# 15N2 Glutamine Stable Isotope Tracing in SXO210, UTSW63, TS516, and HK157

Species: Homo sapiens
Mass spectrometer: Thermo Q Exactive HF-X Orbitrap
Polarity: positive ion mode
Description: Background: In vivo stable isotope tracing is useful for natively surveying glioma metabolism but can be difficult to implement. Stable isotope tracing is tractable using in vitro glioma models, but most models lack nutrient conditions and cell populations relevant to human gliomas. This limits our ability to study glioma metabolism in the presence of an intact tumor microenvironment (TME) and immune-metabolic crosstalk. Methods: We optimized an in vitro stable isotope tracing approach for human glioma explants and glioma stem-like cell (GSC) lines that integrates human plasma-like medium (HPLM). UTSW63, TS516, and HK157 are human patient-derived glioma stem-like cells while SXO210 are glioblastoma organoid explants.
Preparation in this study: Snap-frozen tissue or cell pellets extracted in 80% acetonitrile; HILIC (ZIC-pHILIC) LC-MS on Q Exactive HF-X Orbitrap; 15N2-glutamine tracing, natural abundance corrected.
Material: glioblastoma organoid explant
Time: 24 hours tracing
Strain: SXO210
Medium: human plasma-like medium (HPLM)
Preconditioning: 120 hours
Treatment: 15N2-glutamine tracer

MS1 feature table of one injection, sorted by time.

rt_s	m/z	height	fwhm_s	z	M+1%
189	214.090	8.1e5	66	-	-
189	256.299	5.5e5	6	-	-
189	221.169	4.9e5	30	-	-
189	480.307	4.0e5	33	-	-
189	309.126	3.5e5	16	-	-
189	718.591	2.6e5	15	-	-
189	768.587	2.4e5	18	-	-
189	223.063	1.7e5	10	-	-
190	79.989	1.4e6	50	-	-
190	304.199	1.2e6	11	-	-
190	227.622	1.1e6	23	-	-
190	102.091	9.3e5	10	-	-
190	483.326	4.2e5	26	-	-
190	430.388	4.2e5	24	-	-
190	207.017	3.5e5	30	-	-
190	244.263	3.0e5	9	-	-
190	664.325	2.3e5	9	-	-
190	266.172	2.2e5	10	-	-
190	510.390	1.9e5	7	-	-
191	227.182	3.1e5	10	-	-
191	124.052	2.8e5	11	-	-
191	194.084	1.8e5	17	-	-
192	244.190	1.1e6	13	-	-
192	227.116	8.6e5	15	-	-
192	736.574	3.1e5	25	-	-
192	468.343	2.8e5	20	-	-
192	184.579	2.2e5	11	-	-
193	150.054	6.8e5	13	-	-
193	779.575	3.2e5	16	-	-
193	248.138	2.8e5	16	-	-
193	231.170	1.6e5	13	-	-
193	772.619	1.5e5	8	-	-
194	438.320	3.6e5	14	-	-
194	95.085	2.3e5	25	-	-
194	83.082	1.6e5	7	-	-
195	332.342	6.6e5	16	-	-
195	123.058	6.2e5	7	-	-
195	304.343	5.8e5	26	-	-
195	227.148	3.1e5	20	-	-
195	274.164	2.9e5	22	-	-
195	92.057	2.6e5	11	-	-
195	815.691	1.8e5	15	-	-
195	231.142	1.8e5	43	-	-
195	81.988	1.1e5	16	-	-
196	454.291	4.5e5	16	-	-
196	227.140	2.9e5	28	-	-
196	467.217	1.7e5	14	-	-
196	229.271	1.4e5	18	-	-
198	227.113	5.4e5	10	-	-
198	271.679	2.2e5	7	-	-
198	412.304	2.0e5	16	-	-
198	477.174	1.8e5	21	-	-
198	768.587	1.7e5	16	-	-
199	227.118	8.4e5	5	-	-
199	212.603	5.9e5	19	2	38
199	389.307	4.8e5	17	-	-
199	227.104	3.8e5	20	-	-
199	90.055	2.5e5	15	-	-
199	219.611	2.1e5	18	-	-
199	89.079	1.8e5	20	-	-
199	482.359	1.7e5	9	-	-
200	386.288	8.8e5	18	1	32
200	227.186	7.7e5	8	2	27
200	198.148	7.1e5	8	-	-
200	459.163	3.5e5	10	-	-
200	226.115	3.5e5	27	-	-
200	262.200	3.2e5	30	-	-
200	304.343	3.1e5	6	-	-
200	227.095	3.1e5	35	-	-
200	809.585	2.9e5	8	-	-
200	219.107	2.7e5	19	-	-
200	74.097	2.7e5	18	-	-
200	653.548	2.3e5	34	-	-
200	227.107	2.0e5	18	-	-
200	154.086	1.9e5	8	-	-
200	253.190	1.6e5	19	-	-
201	227.132	9.7e5	17	-	-
201	271.177	6.3e5	16	-	-
201	402.356	5.1e5	20	-	-
201	341.304	4.4e5	16	-	-
201	332.346	3.8e5	8	-	-
201	227.142	3.7e5	19	-	-
201	198.594	3.6e5	24	-	-
201	248.169	3.2e5	24	-	-
201	316.248	2.9e5	15	-	-
201	216.159	2.8e5	17	-	-
201	136.021	2.2e5	10	-	-
201	300.469	2.2e5	23	-	-
201	214.098	1.8e5	21	-	-
201	621.897	1.7e5	31	-	-
201	72.499	1.1e5	8	-	-
202	198.079	6.7e5	7	-	-
202	235.622	4.1e5	33	-	-
202	541.346	3.6e5	10	-	-
202	184.578	3.3e5	10	-	-
202	304.265	3.1e5	16	-	-
202	76.039	2.2e5	26	-	-
202	842.582	2.1e5	32	-	-
202	652.535	1.9e5	27	-	-
202	370.165	1.6e5	17	-	-
202	431.391	1.5e5	10	-	-
203	360.273	1.4e6	18	1	24
203	664.325	4.9e5	14	-	-
203	655.563	3.8e5	10	-	-
203	774.539	3.7e5	10	-	-
203	377.228	3.6e5	28	-	-
203	548.296	3.5e5	8	-	-
203	603.532	3.3e5	11	-	-
203	527.315	2.7e5	8	-	-
203	862.555	2.2e5	26	-	-
203	834.523	2.0e5	21	-	-
203	601.332	1.9e5	14	-	-
203	213.094	1.4e5	14	-	-
203	98.071	1.3e5	14	-	-
204	228.267	7.8e5	47	-	-
204	228.123	6.6e5	11	-	-
204	104.070	6.2e5	13	-	-
204	225.198	5.4e5	11	-	-
204	524.297	3.6e5	10	-	-
204	346.330	3.1e5	35	-	-
204	452.229	2.9e5	16	-	-
204	382.165	2.5e5	9	-	-
204	354.284	2.3e5	24	-	-
204	116.107	2.2e5	14	-	-
204	622.398	2.2e5	21	-	-
204	113.308	2.0e5	23	-	-
204	424.198	1.8e5	19	-	-
204	644.890	1.8e5	14	-	-
204	356.066	1.8e5	11	-	-
206	136.061	5.3e5	10	-	-
206	339.288	4.3e5	16	-	-
206	583.322	3.2e5	13	-	-
206	113.071	2.6e5	47	-	-
206	226.620	2.2e5	10	-	-
206	310.200	1.8e5	14	-	-
206	231.023	1.7e5	10	-	-
207	247.636	8.6e5	22	-	-
207	227.188	7.5e5	9	2	30
207	304.400	6.7e5	9	-	-
207	453.220	5.7e5	14	-	-
207	209.041	3.4e5	26	-	-
207	388.225	1.9e5	37	-	-
207	212.037	1.4e5	8	-	-
207	470.367	1.2e5	32	-	-
208	227.133	5.2e5	17	-	-
208	288.216	4.5e5	16	-	-
208	396.180	4.5e5	14	-	-
208	86.060	2.4e5	34	-	-
208	402.211	2.4e5	16	-	-
208	111.055	2.3e5	15	-	-
208	358.257	1.9e5	18	-	-
208	286.200	1.7e5	15	-	-
208	213.107	1.7e5	11	-	-
208	84.044	1.6e5	18	-	-
208	403.360	1.5e5	11	-	-
208	300.470	1.5e5	26	-	-
208	72.496	1.2e5	8	-	-
208	866.586	1.1e5	6	-	-
209	86.096	1.5e6	7	-	-
209	227.116	9.2e5	17	-	-
209	102.091	8.6e5	13	-	-
209	526.312	7.5e5	16	-	-
209	227.110	3.8e5	22	-	-
209	350.332	3.7e5	33	-	-
209	227.632	3.3e5	11	-	-
209	164.091	2.4e5	8	-	-
209	453.060	2.4e5	11	-	-
209	516.246	2.3e5	18	-	-
209	227.561	2.2e5	8	-	-
209	83.061	2.0e5	9	-	-
209	257.149	1.9e5	11	-	-
209	665.328	1.9e5	17	-	-
209	419.314	1.4e5	16	-	-
210	235.120	1.4e6	32	-	-
210	234.076	1.2e6	29	-	-
210	453.257	5.3e5	14	-	-
210	355.062	5.2e5	17	-	-
210	361.277	3.6e5	9	-	-
210	248.138	3.4e5	9	-	-
210	193.001	2.7e5	53	-	-
210	246.205	2.2e5	14	-	-
210	634.398	2.1e5	10	-	-
210	87.055	2.0e5	18	-	-
210	114.073	1.5e5	13	-	-
210	304.344	1.5e5	7	-	-
210	155.154	1.5e5	6	-	-
210	131.089	1.2e5	6	-	-
211	250.050	1.1e6	46	-	-
211	304.291	6.6e5	9	-	-
211	469.232	5.5e5	27	-	-
211	858.522	2.6e5	14	-	-
211	94.929	2.5e5	8	-	-
211	263.095	2.3e5	7	-	-
211	402.231	2.3e5	10	-	-
211	125.090	2.1e5	17	-	-
211	860.538	1.3e5	14	-	-
212	227.186	4.5e5	10	-	-
212	195.122	2.1e5	17	-	-
212	453.417	1.6e5	11	-	-
212	372.100	1.1e5	17	-	-
212	72.044	9.6e4	8	-	-
214	172.115	1.8e5	15	-	-
215	227.061	4.5e5	6	-	-
215	226.619	3.5e5	28	-	-
215	160.096	1.6e5	9	-	-
215	455.391	1.4e5	16	-	-
215	570.280	1.3e5	11	-	-
215	775.602	9.5e4	10	-	-
215	313.175	7.9e4	42	-	-
215	470.382	7.8e4	8	-	-
216	446.118	3.3e5	7	-	-
216	451.360	1.4e5	20	-	-
216	836.613	1.4e5	10	-	-
216	172.133	1.1e5	39	-	-
216	151.751	1.0e5	5	-	-
216	214.179	7.3e4	7	-	-
216	403.179	7.2e4	16	-	-
216	425.344	7.2e4	7	-	-
217	87.044	2.6e5	27	-	-
217	430.087	9.3e4	10	-	-
217	212.152	8.8e4	18	-	-
217	340.393	8.6e4	16	-	-
218	144.927	3.0e5	36	-	-
218	621.896	1.1e5	8	-	-
218	118.065	1.0e5	6	-	-
218	151.097	8.7e4	23	-	-
218	304.342	8.2e4	14	-	-
219	96.922	2.5e5	13	-	-
219	227.137	2.1e5	7	-	-
219	470.236	1.7e5	27	-	-
219	336.192	1.1e5	31	-	-
219	835.526	9.9e4	9	-	-
219	370.165	8.4e4	13	-	-
219	240.268	7.7e4	9	-	-
219	205.108	5.6e4	8	-	-
220	101.071	3.1e5	22	-	-
220	859.526	1.5e5	22	-	-
220	227.105	1.2e5	7	-	-
220	285.333	1.2e5	16	-	-
220	304.280	1.1e5	10	-	-
220	275.141	8.3e4	16	-	-
220	405.198	7.9e4	6	-	-
222	78.955	2.9e5	41	-	-
222	284.294	2.2e5	45	-	-
222	340.745	1.4e5	17	-	-
222	482.403	1.2e5	20	-	-
222	229.271	9.0e4	28	-	-
223	165.113	3.8e5	25	-	-
223	86.097	1.8e5	9	-	-
223	194.153	9.6e4	21	-	-
223	96.044	8.3e4	11	-	-
223	654.550	8.1e4	7	-	-
223	150.055	7.1e4	16	-	-
224	304.290	2.8e5	13	-	-
224	212.604	1.7e5	12	-	-
224	81.070	1.1e5	15	-	-
224	184.578	8.6e4	9	-	-
225	828.513	1.5e5	10	-	-
225	164.091	1.1e5	8	-	-
225	590.424	1.0e5	29	-	-
225	491.194	1.0e5	16	-	-
225	84.081	9.8e4	22	-	-
225	665.328	8.2e4	10	-	-
225	105.069	5.5e4	13	-	-
226	74.060	2.6e5	7	-	-
226	244.263	1.8e5	14	-	-
226	209.012	1.6e5	31	-	-
226	443.354	1.1e5	12	-	-
226	123.080	1.0e5	20	-	-
226	87.091	9.6e4	10	-	-
226	161.128	8.4e4	6	-	-
226	736.572	6.7e4	14	-	-
226	780.551	6.4e4	10	-	-
227	74.096	1.4e6	124	-	-
227	332.242	1.0e6	22	-	-
227	362.304	9.3e5	27	-	-
227	242.283	4.9e5	20	-	-
227	94.929	2.3e5	23	-	-
227	484.382	1.8e5	33	-	-
227	80.948	1.8e5	34	-	-
227	290.268	1.1e5	30	-	-
227	213.094	7.1e4	13	-	-
227	423.181	6.8e4	9	-	-
227	242.174	6.3e4	46	-	-
227	675.541	6.3e4	9	-	-
227	498.397	5.1e4	9	-	-
228	104.992	1.7e5	26	-	-
228	115.086	1.2e5	14	-	-
228	287.051	1.1e5	13	-	-
228	72.044	1.0e5	25	-	-
228	194.118	1.0e5	6	-	-
228	371.297	9.0e4	8	-	-
228	198.185	7.3e4	10	-	-
230	210.134	8.1e5	18	-	-
230	358.206	2.6e5	14	-	-
230	244.190	2.0e5	31	-	-
230	234.205	1.3e5	8	-	-
230	109.101	1.3e5	14	-	-
230	426.341	9.6e4	14	-	-
230	70.065	7.2e4	13	-	-
230	781.591	6.8e4	10	-	-
230	200.164	5.9e4	9	-	-
230	210.997	4.8e4	10	-	-
231	171.112	1.5e6	6	-	-
231	333.245	2.1e5	18	-	-
231	166.086	1.1e5	14	-	-
231	194.119	1.0e5	6	-	-
231	193.133	9.6e4	37	-	-
231	705.585	9.1e4	18	-	-
231	392.351	8.7e4	14	-	-
231	231.123	6.9e4	51	-	-
232	363.307	2.6e5	30	-	-
232	346.221	1.5e5	17	-	-
232	118.065	1.1e5	15	-	-
232	123.117	9.1e4	27	-	-
232	316.174	8.4e4	9	-	-
232	308.279	4.5e4	10	-	-
233	762.592	2.0e5	19	-	-
233	546.252	1.3e5	16	-	-
233	138.066	8.1e4	27	-	-
233	216.122	7.8e4	7	-	-
233	179.063	5.1e4	9	-	-
234	160.901	2.2e5	25	-	-
234	178.986	1.1e5	13	-	-
234	169.085	9.1e4	7	-	-
234	424.362	8.1e4	17	-	-
234	214.179	8.0e4	20	-	-
234	230.247	7.8e4	29	-	-
234	512.414	5.6e4	13	-	-
234	828.512	5.5e4	10	-	-
235	279.092	2.0e5	13	-	-
235	152.070	1.5e5	12	-	-
235	82.052	1.1e5	51	-	-
235	364.300	1.0e5	27	-	-
235	616.460	9.8e4	62	-	-
235	110.071	9.3e4	14	-	-
235	144.101	4.5e4	9	-	-
237	239.148	1.3e5	13	-	-
237	304.203	1.2e5	9	-	-
237	194.119	1.2e5	9	-	-
237	226.143	7.3e4	27	-	-
237	212.164	7.3e4	36	-	-
237	145.133	6.2e4	16	-	-
237	548.295	5.2e4	29	-	-
237	356.068	4.1e4	9	-	-
238	171.149	1.5e6	29	-	-
238	117.102	9.5e4	33	-	-
238	227.060	8.0e4	12	-	-
238	272.149	7.6e4	22	-	-
238	284.609	7.5e4	17	-	-
238	449.204	5.4e4	7	-	-
238	516.246	5.0e4	12	-	-
238	239.138	4.4e4	12	-	-
239	190.107	3.0e5	13	-	-
239	365.205	8.8e4	41	-	-
239	150.108	7.8e4	9	-	-
239	388.252	5.4e4	30	-	-
239	380.172	5.3e4	12	-	-
239	573.437	3.9e4	10	-	-
240	518.221	5.7e5	9	1	20
240	91.054	4.8e5	7	-	-
240	258.169	3.2e5	20	-	-
240	382.315	9.8e4	16	-	-
240	231.022	8.8e4	9	-	-
240	332.257	7.4e4	25	-	-
240	229.198	6.9e4	41	-	-
240	222.083	6.1e4	21	-	-
240	189.086	5.6e4	8	-	-
240	131.162	5.4e4	10	-	-
240	189.113	4.9e4	19	-	-
240	422.183	4.2e4	8	-	-
240	195.087	4.1e4	8	-	-
240	126.066	4.1e4	8	-	-
241	151.115	3.2e5	57	1	18
241	150.078	7.0e4	32	-	-
241	150.146	6.2e4	12	-	-
241	298.185	5.9e4	7	-	-
241	211.168	4.3e4	7	-	-
241	400.242	4.2e4	15	-	-
242	176.037	2.0e5	14	-	-
242	206.102	1.1e5	6	-	-
242	143.081	7.6e4	17	-	-
242	112.050	4.1e4	8	-	-
243	100.112	2.2e5	20	-	-
243	194.081	1.1e5	24	-	-
243	184.132	9.6e4	14	-	-
243	300.200	6.3e4	24	-	-
243	212.603	5.7e4	14	-	-
243	297.159	5.5e4	10	-	-
245	91.054	4.8e5	8	-	-
245	174.112	1.3e5	17	-	-
245	352.305	7.8e4	41	-	-
245	415.231	6.9e4	8	-	-
245	498.398	6.2e4	27	-	-
245	200.967	5.6e4	16	-	-
246	99.055	6.3e5	95	-	-
246	314.179	2.7e5	10	-	-
246	150.116	9.9e4	14	-	-
246	297.153	8.7e4	8	-	-
246	202.143	7.5e4	16	-	-
